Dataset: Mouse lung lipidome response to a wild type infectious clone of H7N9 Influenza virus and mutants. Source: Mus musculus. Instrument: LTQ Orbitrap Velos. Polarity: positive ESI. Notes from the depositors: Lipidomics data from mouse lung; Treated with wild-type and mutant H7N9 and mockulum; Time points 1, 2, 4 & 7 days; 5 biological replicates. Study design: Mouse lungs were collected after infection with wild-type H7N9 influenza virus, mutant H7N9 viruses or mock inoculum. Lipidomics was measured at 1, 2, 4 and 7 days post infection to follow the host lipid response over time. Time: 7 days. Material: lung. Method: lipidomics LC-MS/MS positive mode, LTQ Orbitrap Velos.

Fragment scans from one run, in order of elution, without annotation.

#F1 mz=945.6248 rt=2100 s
++++ (over 60%): 770.625 / 927.696 | +++ (25 to 60%): 219.106 / 362.155 / 496.341 / 524.218 / 552.449 / 592.395 / 815.582 / 824.560 / 857.654 / 871.459 / 885.540 / 887.879

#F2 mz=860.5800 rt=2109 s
++++ (over 60%): 675.653 | +++ (25 to 60%): 773.651 / 842.644 | ++ (5 to 25%): 207.926 / 503.328 / 504.275 / 522.300 / 653.751 / 674.825 / 719.858 / 762.679 / 810.681 / 824.755 / 843.589

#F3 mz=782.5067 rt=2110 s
++++ (over 60%): 184.072 / 219.173 | +++ (25 to 60%): 260.163 / 346.174 | ++ (5 to 25%): 303.169 | + (up to 5%): 124.999 / 203.141 / 234.184

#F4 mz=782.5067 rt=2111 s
++++ (over 60%): 564.342 | +++ (25 to 60%): 260.098 / 346.135 | ++ (5 to 25%): 183.958 / 303.108 | + (up to 5%): 219.083 / 244.131 / 565.214 / 597.622 / 641.531 / 723.615 / 764.590

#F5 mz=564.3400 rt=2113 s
++++ (over 60%): 219.173 | +++ (25 to 60%): 260.163 / 346.174 | + (up to 5%): 564.341

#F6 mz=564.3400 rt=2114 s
++++ (over 60%): 346.181 | ++ (5 to 25%): 219.125 / 260.166 | + (up to 5%): 347.190 / 546.461 / 547.422

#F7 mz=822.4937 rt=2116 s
++++ (over 60%): 822.499 | +++ (25 to 60%): 184.072 / 368.156 / 586.322 | ++ (5 to 25%): 164.006 / 219.173 / 325.151 / 386.167 / 601.345 / 604.332 / 766.436 | + (up to 5%): 241.155 / 282.145 / 382.172

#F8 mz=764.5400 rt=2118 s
++++ (over 60%): 623.604 | +++ (25 to 60%): 547.541 / 579.596 | ++ (5 to 25%): 184.025 / 404.418 / 701.814 / 746.662 | + (up to 5%): 267.258 / 339.358 / 341.254 / 578.745 / 719.682 / 721.528 / 732.722

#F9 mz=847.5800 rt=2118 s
++++ (over 60%): 184.072 | ++ (5 to 25%): 100.111 / 185.076 / 217.159 / 219.173 / 220.177 / 664.488 | + (up to 5%): 176.077 / 190.786 / 388.409 / 423.664 / 439.009 / 455.843 / 515.461

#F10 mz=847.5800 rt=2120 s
++++ (over 60%): 565.491 / 566.428 / 634.411 | +++ (25 to 60%): 219.156 / 220.122 / 564.461 / 633.426 / 662.721 / 829.689 | ++ (5 to 25%): 218.183 / 347.199 / 770.580 / 784.612 / 788.638

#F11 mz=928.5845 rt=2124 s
++++ (over 60%): 286.988 | ++ (5 to 25%): 287.992 | + (up to 5%): 268.978 / 304.999 / 509.197 / 510.201 / 599.257 / 650.277 / 664.499 / 672.249 / 766.435

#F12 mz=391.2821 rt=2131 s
++++ (over 60%): 148.974 / 279.125 | +++ (25 to 60%): 113.054 | ++ (5 to 25%): 167.001 / 261.075 / 279.726 / 373.271 | + (up to 5%): 247.123 / 251.125 / 259.850 / 289.300 / 345.328 / 346.249 / 374.264

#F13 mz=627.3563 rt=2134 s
++++ (over 60%): 341.292 | +++ (25 to 60%): 194.930 | ++ (5 to 25%): 564.660 / 609.603 / 610.545 | + (up to 5%): 203.222 / 269.284 / 315.393 / 340.410 / 342.393 / 343.322 / 385.298 / 569.499 / 582.456

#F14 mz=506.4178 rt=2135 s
++++ (over 60%): 461.355 | +++ (25 to 60%): 488.411 | ++ (5 to 25%): 155.064 / 425.313 / 443.396 / 448.383 / 460.680 / 489.415 | + (up to 5%): 251.062 / 409.213 / 418.679 / 433.405 / 446.445 / 462.497

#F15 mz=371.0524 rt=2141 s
++++ (over 60%): 328.935 | +++ (25 to 60%): 259.114 / 355.014 | ++ (5 to 25%): 128.965 / 147.067 / 194.960 / 241.048 / 294.966 / 310.935 / 353.125 | + (up to 5%): 269.030 / 283.008 / 325.279 / 326.303

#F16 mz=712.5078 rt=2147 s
++++ (over 60%): 576.523 | +++ (25 to 60%): 155.020 / 375.163 / 376.357 / 393.361 / 449.215 / 450.365 / 588.570 / 614.520 / 694.530 / 695.541 | ++ (5 to 25%): 319.312 / 456.356 / 575.595

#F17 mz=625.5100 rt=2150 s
++++ (over 60%): 313.289 / 314.297 | +++ (25 to 60%): 315.280 / 607.552 | ++ (5 to 25%): 143.018 / 185.148 / 239.239 / 240.242 / 339.350 / 341.374 / 368.347 / 369.276 / 440.390 / 580.681

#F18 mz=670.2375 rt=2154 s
++++ (over 60%): 355.044 / 371.070 / 593.112 | +++ (25 to 60%): 445.078 | ++ (5 to 25%): 206.995 / 222.966 / 407.166 / 429.071 / 463.143 / 577.153 / 607.100 | + (up to 5%): 281.011 / 369.142 / 464.125

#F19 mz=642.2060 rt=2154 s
++++ (over 60%): 355.068 | +++ (25 to 60%): 237.077 / 285.008 | ++ (5 to 25%): 149.044 / 223.062 / 281.049 / 299.060 / 341.016 / 359.025 / 429.084 | + (up to 5%): 221.082 / 225.042 / 266.997 / 371.100

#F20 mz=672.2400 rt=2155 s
++++ (over 60%): 595.182 | +++ (25 to 60%): 355.011 / 357.063 / 371.073 / 373.085 / 447.119 | ++ (5 to 25%): 223.061 / 356.062 / 372.099 / 445.128 / 446.161 / 579.289 / 594.213 / 609.158

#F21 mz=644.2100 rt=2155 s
++++ (over 60%): 357.065 | +++ (25 to 60%): 237.078 / 285.008 / 355.068 / 356.068 | ++ (5 to 25%): 223.064 / 225.055 / 238.079 / 239.076 / 281.050 / 283.047 / 287.004 / 299.059 / 361.025

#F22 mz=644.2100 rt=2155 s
++++ (over 60%): 595.196 | +++ (25 to 60%): 357.082 / 373.078 / 447.124 | ++ (5 to 25%): 223.079 / 355.063 / 356.195 / 371.099 / 372.109 / 445.079 / 446.183 / 579.067 / 594.587 / 609.266

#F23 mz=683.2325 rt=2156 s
++++ (over 60%): 638.371 / 665.523 | +++ (25 to 60%): 498.440 / 583.386 / 619.521 / 620.609 / 624.570 / 637.402 / 664.504 | ++ (5 to 25%): 283.214 / 502.737 / 601.663 / 602.624 / 625.496

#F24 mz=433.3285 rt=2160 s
++++ (over 60%): 275.083 / 289.064 | +++ (25 to 60%): 85.106 / 127.054 / 141.046 | ++ (5 to 25%): 99.082 / 148.938 / 293.119 / 307.173 | + (up to 5%): 321.017 / 322.894 / 415.477

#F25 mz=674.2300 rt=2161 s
++++ (over 60%): 597.136 | +++ (25 to 60%): 357.072 / 359.108 / 373.067 / 375.038 / 449.154 | ++ (5 to 25%): 356.133 / 358.058 / 372.098 / 374.090 / 447.137 / 448.093 / 596.286 / 611.258

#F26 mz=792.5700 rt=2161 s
++++ (over 60%): 337.271 | +++ (25 to 60%): 184.072 / 313.272 / 437.201 / 438.205 | ++ (5 to 25%): 461.201 / 462.204 / 575.496 | + (up to 5%): 95.085 / 109.100 / 123.117 / 311.258 / 339.289 / 607.552

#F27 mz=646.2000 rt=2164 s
++++ (over 60%): 597.231 | ++ (5 to 25%): 357.083 / 358.158 / 359.063 / 372.116 / 373.067 / 374.058 / 375.064 / 447.185 / 448.130 / 449.119 / 596.372 / 611.200 | + (up to 5%): 595.529

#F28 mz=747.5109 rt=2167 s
++++ (over 60%): 184.004 / 729.551 | +++ (25 to 60%): 364.236 / 365.191 / 383.231 / 384.297 / 606.649 | ++ (5 to 25%): 184.989 / 337.316 / 575.603 / 649.627 / 688.471 / 711.583 / 730.660

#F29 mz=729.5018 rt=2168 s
++++ (over 60%): 337.260 / 711.659 | +++ (25 to 60%): 729.499 | ++ (5 to 25%): 184.074 / 194.970 / 313.177 / 393.299 / 557.521 / 588.566 / 631.634 / 669.417 / 670.561 / 671.613 / 712.690

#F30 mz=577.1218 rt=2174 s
++++ (over 60%): 221.061 / 355.029 / 558.754 / 559.491 | +++ (25 to 60%): 239.228 / 265.244 / 281.013 / 415.129 / 489.243 / 560.350 | ++ (5 to 25%): 313.337 / 314.281 / 341.225 / 517.376

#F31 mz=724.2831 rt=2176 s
++++ (over 60%): 364.283 / 706.602 | +++ (25 to 60%): 361.334 / 365.318 / 366.368 / 583.562 / 625.619 / 705.910 | ++ (5 to 25%): 390.364 / 552.629 / 626.626 / 661.613 / 665.527 / 679.576

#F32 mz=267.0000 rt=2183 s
++++ (over 60%): 249.186 | ++ (5 to 25%): 123.003 / 135.123 / 153.094 / 155.127 / 165.135 / 169.075 / 207.073 / 209.122 / 211.017 / 221.108 / 225.143 / 231.198 / 239.214

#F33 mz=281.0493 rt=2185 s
++++ (over 60%): 263.179 | +++ (25 to 60%): 245.201 | ++ (5 to 25%): 123.056 / 180.989 / 207.156 / 221.091 / 222.145 / 223.194 / 225.254 / 235.230 / 264.160 | + (up to 5%): 112.998 / 139.133 / 179.127

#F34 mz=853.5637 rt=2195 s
++++ (over 60%): 623.608 | +++ (25 to 60%): 231.089 / 525.246 / 668.684 / 835.747 | ++ (5 to 25%): 287.025 / 387.228 / 461.342 / 699.621 / 766.615 / 793.501 / 794.688 / 807.933 / 834.927

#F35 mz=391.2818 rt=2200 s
++++ (over 60%): 148.943 / 279.090 | +++ (25 to 60%): 113.049 | ++ (5 to 25%): 71.102 / 166.946 / 261.092 / 373.257 | + (up to 5%): 233.143 / 260.248 / 279.990 / 328.145 / 331.331 / 346.207 / 374.305

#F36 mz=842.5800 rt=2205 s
++++ (over 60%): 625.552 | +++ (25 to 60%): 624.586 | ++ (5 to 25%): 623.575 / 657.627 | + (up to 5%): 313.236 / 314.244 / 361.257 / 626.529 / 656.709 / 702.639 / 761.575 / 779.632 / 797.670 / 824.685

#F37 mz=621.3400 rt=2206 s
++++ (over 60%): 415.208 | +++ (25 to 60%): 565.338 | ++ (5 to 25%): 225.055 / 229.067 / 239.061 / 337.201 / 509.259 | + (up to 5%): 161.070 / 172.996 / 281.204 / 295.114 / 351.327 / 416.209 / 433.242

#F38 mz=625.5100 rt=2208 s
++++ (over 60%): 313.271 / 314.268 | +++ (25 to 60%): 368.274 | ++ (5 to 25%): 157.085 / 169.065 / 171.087 / 173.080 / 185.083 / 201.118 / 239.194 / 240.217 / 315.300 / 367.312 / 369.274

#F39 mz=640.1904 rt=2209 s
++++ (over 60%): 280.995 / 297.045 / 595.047 | +++ (25 to 60%): 355.009 / 583.385 / 622.509 | ++ (5 to 25%): 298.975 / 371.153 / 372.885 / 455.423 / 577.489 / 584.280 / 594.071 / 621.514

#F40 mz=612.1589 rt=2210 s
++++ (over 60%): 357.066 | +++ (25 to 60%): 221.083 / 299.060 / 355.067 / 356.068 | ++ (5 to 25%): 149.044 / 223.079 / 239.093 / 281.050 / 285.008 / 287.006 / 301.057 / 402.980 / 417.034

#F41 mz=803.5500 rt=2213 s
++++ (over 60%): 184.072 | +++ (25 to 60%): 219.173 | ++ (5 to 25%): 185.076 / 220.176 | + (up to 5%): 125.846 / 202.004 / 221.180 / 258.061 / 261.142 / 423.367 / 514.861 / 676.895 / 677.290 / 729.000

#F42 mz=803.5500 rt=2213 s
++++ (over 60%): 219.153 / 220.130 | +++ (25 to 60%): 785.898 / 786.597 | ++ (5 to 25%): 184.086 / 203.093 / 221.112 / 618.542 / 729.496 / 730.463 / 785.018 | + (up to 5%): 204.084 / 561.366 / 562.379

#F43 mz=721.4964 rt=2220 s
++++ (over 60%): 184.012 / 703.502 | +++ (25 to 60%): 185.064 / 549.579 | ++ (5 to 25%): 313.188 / 469.337 / 548.483 / 621.387 / 622.492 / 623.645 / 662.461 / 676.682 / 686.686 / 704.430

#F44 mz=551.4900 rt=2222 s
++++ (over 60%): 237.167 / 238.186 / 239.167 / 240.148 | ++ (5 to 25%): 123.045 / 135.013 / 137.039 / 219.129 / 220.119 / 241.210 / 293.251 / 294.337 / 476.472 / 477.504

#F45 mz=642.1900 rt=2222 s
++++ (over 60%): 593.232 | +++ (25 to 60%): 297.087 / 299.073 / 355.149 / 371.033 / 597.171 / 624.456 | ++ (5 to 25%): 281.080 / 282.027 / 283.058 / 373.269 / 445.182 / 561.566 / 607.209

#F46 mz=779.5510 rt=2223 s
++++ (over 60%): 184.072 | +++ (25 to 60%): 339.288 | ++ (5 to 25%): 155.009 / 185.076 / 269.225 / 287.236 / 302.148 / 313.272 / 361.270 / 525.287 / 547.481 / 549.482 / 705.168 | + (up to 5%): 667.335

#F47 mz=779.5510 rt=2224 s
++++ (over 60%): 761.542 | +++ (25 to 60%): 339.230 / 625.561 | ++ (5 to 25%): 183.971 / 231.053 / 313.368 / 361.328 / 525.201 / 549.642 / 607.678 / 705.635 | + (up to 5%): 638.610 / 721.549 / 762.513

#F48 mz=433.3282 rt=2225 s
++++ (over 60%): 275.064 / 289.065 | +++ (25 to 60%): 85.115 / 127.047 / 141.073 | ++ (5 to 25%): 99.130 / 148.951 / 293.107 / 307.168 | + (up to 5%): 320.940 / 323.005 / 397.412 / 415.311

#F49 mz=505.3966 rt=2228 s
++++ (over 60%): 460.322 / 487.353 | ++ (5 to 25%): 283.191 / 391.327 / 417.180 / 442.388 / 445.376 / 447.357 / 451.351 / 459.464 / 461.228 / 469.467 / 488.419 / 496.960

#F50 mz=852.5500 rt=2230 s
++++ (over 60%): 794.604 | ++ (5 to 25%): 667.649 / 680.665 / 834.739 | + (up to 5%): 184.120 / 385.394 / 524.307 / 592.715 / 599.565 / 624.599 / 698.580 / 789.764 / 792.611 / 807.791

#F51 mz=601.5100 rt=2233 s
++++ (over 60%): 314.268 / 315.287 | +++ (25 to 60%): 313.253 | ++ (5 to 25%): 269.181 / 270.256 | + (up to 5%): 203.196 / 204.206 / 271.201 / 299.236 / 344.339 / 345.255 / 368.342 / 583.503 / 584.473

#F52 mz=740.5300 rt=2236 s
++++ (over 60%): 523.538 | +++ (25 to 60%): 599.503 | ++ (5 to 25%): 677.637 / 695.597 / 722.573 / 723.602 | + (up to 5%): 184.065 / 351.247 / 485.140 / 616.704 / 642.590 / 659.596 / 681.509 / 694.693

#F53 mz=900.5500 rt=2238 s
++++ (over 60%): 640.692 / 840.560 / 882.588 | ++ (5 to 25%): 341.290 / 549.873 / 607.481 / 623.556 / 639.626 / 658.754 / 701.744 / 715.632 / 812.548 / 842.724 / 864.634

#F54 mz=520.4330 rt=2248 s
++++ (over 60%): 475.373 | +++ (25 to 60%): 502.459 / 503.361 | ++ (5 to 25%): 123.019 / 390.353 / 419.213 / 430.181 / 439.340 / 446.538 / 457.336 / 460.380 / 474.486 / 484.453 / 504.246

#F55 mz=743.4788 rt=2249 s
++++ (over 60%): 194.929 / 549.537 / 571.502 | ++ (5 to 25%): 589.489 | + (up to 5%): 176.989 / 413.266 / 487.340 / 489.269 / 507.376 / 525.323 / 550.469 / 572.396 / 602.613 / 725.648

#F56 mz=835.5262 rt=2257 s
++++ (over 60%): 184.072 | ++ (5 to 25%): 185.076 / 207.996 / 355.068 / 650.514 / 748.490 | + (up to 5%): 115.003 / 120.966 / 124.999 / 356.060 / 357.064 / 382.125 / 611.582 / 652.598

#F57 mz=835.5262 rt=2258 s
++++ (over 60%): 650.575 | +++ (25 to 60%): 575.573 | ++ (5 to 25%): 184.046 / 357.112 / 555.168 / 649.723 / 651.571 / 663.647 / 748.633 / 776.684 / 799.482 / 816.873 / 817.645 / 818.801

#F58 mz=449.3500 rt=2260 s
++++ (over 60%): 141.052 / 142.065 / 290.167 / 291.141 / 308.213 / 309.221 | +++ (25 to 60%): 289.080 / 313.305 | ++ (5 to 25%): 86.108 / 99.086 / 143.137 / 307.148 / 404.264 / 431.425

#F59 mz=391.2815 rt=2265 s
++++ (over 60%): 148.983 / 279.135 | +++ (25 to 60%): 113.110 | ++ (5 to 25%): 167.001 / 261.050 / 373.425 | + (up to 5%): 233.174 / 237.293 / 251.064 / 328.266 / 331.244 / 346.251

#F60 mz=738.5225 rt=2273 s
++++ (over 60%): 602.676 / 675.545 / 720.564 / 721.562 | +++ (25 to 60%): 155.098 / 211.095 / 301.185 / 319.365 / 375.322 / 455.363 / 476.413 / 482.254 / 597.641 / 693.500

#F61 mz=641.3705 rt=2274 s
++++ (over 60%): 194.953 | ++ (5 to 25%): 578.452 / 596.258 / 623.572 | + (up to 5%): 281.061 / 281.972 / 297.085 / 298.166 / 341.389 / 559.529 / 577.631 / 582.509 / 622.691 / 624.453

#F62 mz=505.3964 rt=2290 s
++++ (over 60%): 460.407 | ++ (5 to 25%): 239.189 / 254.218 / 283.151 / 488.537 / 489.251 | + (up to 5%): 121.047 / 188.130 / 211.259 / 347.351 / 377.361 / 382.336 / 424.289 / 442.236

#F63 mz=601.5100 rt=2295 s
++++ (over 60%): 313.262 / 314.265 | +++ (25 to 60%): 315.291 | ++ (5 to 25%): 265.213 / 269.135 / 270.178 / 319.254 | + (up to 5%): 203.120 / 204.118 / 263.186 / 271.200 / 321.324 / 344.237 / 527.540

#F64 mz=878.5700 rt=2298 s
++++ (over 60%): 820.556 | ++ (5 to 25%): 625.612 / 693.555 / 791.546 / 860.606 / 861.616 | + (up to 5%): 287.064 / 385.313 / 618.484 / 622.327 / 650.881 / 818.523 / 821.230 / 833.652

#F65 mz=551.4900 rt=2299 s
++++ (over 60%): 237.168 / 238.193 / 239.190 / 240.190 | +++ (25 to 60%): 135.027 / 219.164 / 220.158 / 313.271 / 314.290 | ++ (5 to 25%): 121.050 / 137.042 / 221.201 / 241.207 / 533.512

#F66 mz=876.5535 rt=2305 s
++++ (over 60%): 616.648 / 831.547 | +++ (25 to 60%): 691.623 / 771.602 / 791.625 / 816.675 / 858.703 | ++ (5 to 25%): 599.620 / 640.478 / 686.551 / 704.683 / 789.510 / 818.655 / 859.739

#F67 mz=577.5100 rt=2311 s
++++ (over 60%): 239.228 / 263.248 / 264.234 / 319.280 / 320.315 | +++ (25 to 60%): 240.247 / 265.237 / 266.260 / 321.292 / 502.553 / 503.555 | ++ (5 to 25%): 163.145 / 238.200 / 246.201

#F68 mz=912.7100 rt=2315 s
++++ (over 60%): 649.647 / 652.661 | +++ (25 to 60%): 894.654 | ++ (5 to 25%): 339.389 / 576.521 / 599.243 / 599.930 / 727.611 / 816.132 / 831.566 / 852.581 / 853.667 / 867.723 / 895.591

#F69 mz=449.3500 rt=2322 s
++++ (over 60%): 141.127 / 142.139 / 290.220 / 291.195 | +++ (25 to 60%): 99.111 / 289.264 / 308.268 / 309.220 / 313.318 | ++ (5 to 25%): 100.095 / 149.076 / 288.250 / 307.271 / 431.479

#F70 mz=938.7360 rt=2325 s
++++ (over 60%): 766.840 / 920.788 | +++ (25 to 60%): 460.287 / 675.584 / 679.776 / 699.763 / 711.859 / 753.734 / 857.961 / 881.682 / 893.751 | ++ (5 to 25%): 685.705 / 748.637 / 900.624

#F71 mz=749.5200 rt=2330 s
++++ (over 60%): 183.990 | +++ (25 to 60%): 577.619 / 731.687 | ++ (5 to 25%): 184.964 / 364.375 / 365.334 / 390.267 / 391.396 / 463.364 / 564.608 / 576.663 / 608.610 / 690.671 / 704.649

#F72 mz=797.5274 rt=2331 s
++++ (over 60%): 184.072 | ++ (5 to 25%): 185.076 / 313.251 / 313.272 / 369.277 / 625.514 | + (up to 5%): 104.106 / 109.101 / 124.999 / 201.163 / 295.239 / 387.286 / 602.519

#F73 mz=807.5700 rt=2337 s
++++ (over 60%): 183.952 / 666.571 | +++ (25 to 60%): 622.599 / 751.423 / 789.636 | ++ (5 to 25%): 184.950 / 527.282 / 576.569 / 590.667 / 635.556 / 665.449 / 733.575 / 788.771 / 790.593

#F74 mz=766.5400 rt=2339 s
++++ (over 60%): 549.484 | +++ (25 to 60%): 184.072 | ++ (5 to 25%): 311.256 / 554.100 / 625.515 | + (up to 5%): 110.093 / 137.042 / 139.036 / 262.311 / 265.852 / 491.539 / 510.097 / 564.235 / 712.064

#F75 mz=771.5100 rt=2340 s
++++ (over 60%): 599.579 | ++ (5 to 25%): 194.946 / 577.581 / 597.593 / 598.571 / 600.531 / 753.563 | + (up to 5%): 195.985 / 313.250 / 433.313 / 459.390 / 575.608 / 576.596 / 617.630

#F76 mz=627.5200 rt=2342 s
++++ (over 60%): 340.276 / 341.290 | +++ (25 to 60%): 339.282 | ++ (5 to 25%): 157.034 / 201.095 / 203.090 / 239.178 / 269.138 / 313.322 / 314.215 / 369.249 / 370.230 / 371.238 / 609.574

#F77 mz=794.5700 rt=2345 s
++++ (over 60%): 577.507 | +++ (25 to 60%): 576.503 | ++ (5 to 25%): 184.072 / 195.002 / 313.272 / 575.500 / 622.491 | + (up to 5%): 95.085 / 109.101 / 314.275 / 337.272 / 338.275 / 339.282 / 550.489

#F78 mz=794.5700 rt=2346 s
++++ (over 60%): 577.563 | +++ (25 to 60%): 576.636 | ++ (5 to 25%): 575.612 / 622.549 | + (up to 5%): 313.278 / 339.295 / 550.594 / 578.344 / 621.602

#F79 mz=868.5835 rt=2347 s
++++ (over 60%): 575.596 | +++ (25 to 60%): 624.594 / 683.677 | ++ (5 to 25%): 341.395 / 385.305 / 387.335 / 629.749 / 651.585 / 696.606 / 808.484 / 850.653 | + (up to 5%): 623.700 / 747.563 / 805.521

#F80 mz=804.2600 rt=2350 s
++++ (over 60%): 429.068 / 503.161 / 741.125 | +++ (25 to 60%): 280.994 / 355.056 / 371.086 / 386.279 / 418.280 / 419.313 / 445.104 / 785.613 / 786.602 | ++ (5 to 25%): 519.129 / 523.211

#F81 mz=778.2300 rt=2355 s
++++ (over 60%): 743.272 | +++ (25 to 60%): 184.029 / 505.159 / 606.622 | ++ (5 to 25%): 281.063 / 357.082 / 371.101 / 373.123 / 431.121 / 447.168 / 503.151 / 504.179 / 742.588 / 760.640

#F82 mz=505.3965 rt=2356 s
++++ (over 60%): 460.439 | +++ (25 to 60%): 487.391 | ++ (5 to 25%): 149.144 / 220.955 / 248.006 / 281.145 / 282.955 / 412.773 / 431.386 / 442.343 / 445.520 / 459.793 / 488.480 / 496.950

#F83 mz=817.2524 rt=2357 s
++++ (over 60%): 600.575 / 601.582 | ++ (5 to 25%): 183.985 / 575.499 / 599.662 / 632.719 / 633.639 / 645.642 / 646.585 / 799.784 / 800.720 | + (up to 5%): 184.952 / 219.166 / 772.559

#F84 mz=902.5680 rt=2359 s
++++ (over 60%): 884.741 | +++ (25 to 60%): 470.430 / 603.628 / 642.645 / 717.637 / 885.749 | ++ (5 to 25%): 455.482 / 469.417 / 575.585 / 599.668 / 623.554 / 839.809 / 844.670 / 866.738

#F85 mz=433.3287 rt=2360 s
++++ (over 60%): 275.118 / 289.087 | +++ (25 to 60%): 85.121 / 127.046 / 141.086 / 148.961 | ++ (5 to 25%): 99.110 / 293.185 / 307.177 / 320.899 / 322.930 / 415.389 | + (up to 5%): 319.053 / 416.404

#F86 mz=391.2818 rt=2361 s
++++ (over 60%): 148.957 / 279.116 | +++ (25 to 60%): 113.067 | ++ (5 to 25%): 166.969 / 261.023 / 373.257 | + (up to 5%): 233.069 / 275.199 / 317.127 / 328.251 / 331.167 / 345.341 / 346.223 / 374.230

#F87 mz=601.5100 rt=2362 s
++++ (over 60%): 313.264 / 314.267 | +++ (25 to 60%): 263.218 / 265.255 / 315.281 / 319.265 / 345.266 | ++ (5 to 25%): 163.098 / 177.073 / 247.181 / 321.269 / 527.647 / 545.562 / 583.521

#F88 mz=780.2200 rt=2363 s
++++ (over 60%): 745.098 | +++ (25 to 60%): 183.982 | ++ (5 to 25%): 184.971 / 283.034 / 373.135 / 447.194 / 505.169 / 506.323 / 507.221 / 607.545 / 622.467 / 639.457 / 761.572 / 762.634

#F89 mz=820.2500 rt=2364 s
++++ (over 60%): 184.072 / 195.002 | +++ (25 to 60%): 222.012 | ++ (5 to 25%): 120.965 / 625.516 / 647.494 | + (up to 5%): 109.100 / 176.990 / 313.274 / 339.286 / 603.514 / 621.482 / 626.516 / 648.499

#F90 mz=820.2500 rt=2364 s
++++ (over 60%): 647.539 | +++ (25 to 60%): 648.560 | ++ (5 to 25%): 184.046 / 194.912 / 222.022 / 575.551 / 576.533 / 601.589 / 602.655 / 603.552 / 621.637 / 625.632 / 802.633 | + (up to 5%): 634.679

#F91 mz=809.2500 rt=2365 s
++++ (over 60%): 184.043 / 624.648 | +++ (25 to 60%): 623.618 / 746.148 | ++ (5 to 25%): 373.167 / 374.184 / 431.192 / 448.295 / 505.230 / 506.313 / 507.312 / 637.507 / 667.674 / 790.649
